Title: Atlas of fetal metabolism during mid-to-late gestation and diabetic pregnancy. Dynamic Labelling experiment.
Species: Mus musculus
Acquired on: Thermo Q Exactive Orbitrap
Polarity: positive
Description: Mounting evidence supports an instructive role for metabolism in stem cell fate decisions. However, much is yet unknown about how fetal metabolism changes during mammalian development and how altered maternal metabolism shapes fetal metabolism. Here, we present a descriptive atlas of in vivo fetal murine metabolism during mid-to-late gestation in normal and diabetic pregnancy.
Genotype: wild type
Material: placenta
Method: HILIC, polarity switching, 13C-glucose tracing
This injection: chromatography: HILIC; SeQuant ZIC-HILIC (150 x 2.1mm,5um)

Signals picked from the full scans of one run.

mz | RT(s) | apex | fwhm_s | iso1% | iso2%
217.0814 | 206 | 2.1e4 | 55 | - | -
245.0261 | 206 | 1.2e4 | 26 | - | -
239.0634 | 206 | 1.0e4 | 45 | - | -
242.1495 | 206 | 9.4e3 | 29 | - | -
200.0552 | 206 | 8.0e3 | 42 | - | -
401.2465 | 206 | 6.4e3 | 97 | - | -
112.1082 | 209 | 4.6e4 | 107 | - | -
257.1126 | 209 | 2.3e4 | 35 | - | -
275.1094 | 209 | 1.3e4 | 39 | - | -
268.1260 | 209 | 1.3e4 | 61 | - | -
125.0822 | 209 | 7.4e3 | 13 | - | -
94.0655 | 209 | 5.9e3 | 39 | - | -
336.1796 | 209 | 5.2e3 | 35 | - | -
256.1173 | 213 | 7.4e4 | 51 | - | -
188.0374 | 213 | 4.1e4 | 74 | - | -
150.1123 | 213 | 2.6e4 | 13 | - | -
192.0863 | 213 | 1.9e4 | 32 | - | -
139.0422 | 213 | 1.4e4 | 26 | - | -
220.1277 | 213 | 8.1e3 | 29 | - | -
372.0765 | 213 | 7.6e3 | 32 | - | -
346.0725 | 213 | 7.0e3 | 42 | - | -
218.1022 | 213 | 6.6e3 | 38 | - | -
226.0683 | 213 | 6.4e3 | 32 | - | -
202.1071 | 216 | 1.0e5 | 58 | - | -
90.0554 | 216 | 6.1e4 | 48 | - | -
184.0966 | 216 | 4.4e4 | 58 | - | -
182.0558 | 216 | 4.2e4 | 42 | - | -
162.9976 | 216 | 3.4e4 | 19 | - | -
74.0606 | 216 | 3.2e4 | 19 | - | -
324.0907 | 216 | 2.1e4 | 55 | - | -
246.1138 | 216 | 1.9e4 | 48 | - | -
134.1174 | 216 | 1.3e4 | 38 | - | -
258.1078 | 216 | 1.3e4 | 32 | - | -
290.2682 | 216 | 1.1e4 | 106 | - | -
446.0690 | 216 | 9.6e3 | 29 | - | -
374.1045 | 216 | 8.9e3 | 35 | - | -
263.0690 | 216 | 8.4e3 | 35 | - | -
162.0547 | 216 | 8.0e3 | 16 | - | -
242.1125 | 216 | 7.2e3 | 22 | - | -
224.1275 | 216 | 6.7e3 | 55 | - | -
132.0655 | 219 | 6.6e4 | 65 | - | -
126.0662 | 219 | 6.5e4 | 39 | - | -
274.1642 | 219 | 4.6e4 | 65 | - | -
215.0480 | 219 | 4.1e4 | 42 | - | -
126.0219 | 219 | 3.1e4 | 29 | - | -
175.1076 | 219 | 2.4e4 | 48 | - | -
212.1031 | 219 | 2.4e4 | 48 | - | -
211.9959 | 219 | 2.3e4 | 32 | - | -
302.1590 | 219 | 1.8e4 | 51 | - | -
245.0584 | 219 | 1.6e4 | 48 | - | -
234.9819 | 219 | 1.6e4 | 23 | - | -
137.0587 | 219 | 1.4e4 | 23 | - | -
173.0378 | 219 | 1.1e4 | 58 | - | -
238.0704 | 219 | 1.0e4 | 16 | - | -
237.0905 | 219 | 9.3e3 | 16 | - | -
212.1275 | 219 | 9.3e3 | 32 | - | -
247.1477 | 219 | 8.7e3 | 52 | - | -
221.1153 | 219 | 7.0e3 | 29 | - | -
153.1383 | 219 | 5.5e3 | 45 | - | -
245.0949 | 222 | 2.5e4 | 42 | - | -
278.1163 | 222 | 1.9e4 | 29 | - | -
186.0758 | 222 | 1.9e4 | 74 | - | -
182.0479 | 222 | 1.8e4 | 39 | - | -
283.1281 | 222 | 1.4e4 | 39 | - | -
173.0919 | 222 | 1.1e4 | 71 | - | -
423.0828 | 222 | 1.1e4 | 22 | - | -
152.0376 | 222 | 7.2e3 | 22 | - | -
214.1434 | 222 | 6.9e3 | 52 | - | -
212.1640 | 222 | 6.1e3 | 13 | - | -
300.2889 | 225 | 6.4e4 | 13 | - | -
158.1080 | 225 | 3.9e4 | 32 | - | -
171.0762 | 225 | 3.4e4 | 52 | - | -
302.3048 | 225 | 2.9e4 | 13 | - | -
244.1109 | 225 | 2.8e4 | 48 | - | -
148.0602 | 225 | 1.7e4 | 42 | - | -
114.0705 | 225 | 1.3e4 | 22 | - | -
168.0322 | 225 | 1.3e4 | 29 | - | -
271.0916 | 225 | 1.2e4 | 29 | - | -
325.1530 | 225 | 1.2e4 | 19 | - | -
143.1177 | 225 | 8.8e3 | 68 | - | -
234.1331 | 225 | 7.4e3 | 16 | - | -
136.0480 | 225 | 7.1e3 | 19 | - | -
144.0654 | 228 | 7.7e4 | 58 | 8 | -
255.1445 | 228 | 6.6e4 | 39 | - | -
86.0605 | 228 | 4.3e4 | 97 | - | -
258.1695 | 228 | 3.9e4 | 19 | - | -
245.1490 | 228 | 3.6e4 | 81 | - | -
192.1016 | 228 | 3.5e4 | 42 | - | -
328.1383 | 228 | 3.3e4 | 55 | 25 | -
115.0633 | 228 | 2.5e4 | 29 | - | -
208.0966 | 228 | 1.0e4 | 61 | - | -
354.2094 | 228 | 9.8e3 | 32 | - | -
170.0923 | 228 | 9.3e3 | 19 | - | -
300.1433 | 228 | 7.3e3 | 26 | - | -
146.1174 | 232 | 6.5e4 | 39 | - | -
115.0867 | 232 | 4.1e4 | 13 | - | -
146.0810 | 232 | 3.6e4 | 65 | - | -
180.0323 | 232 | 3.4e4 | 26 | - | -
230.1381 | 232 | 3.4e4 | 58 | - | -
176.0914 | 232 | 3.3e4 | 16 | - | -
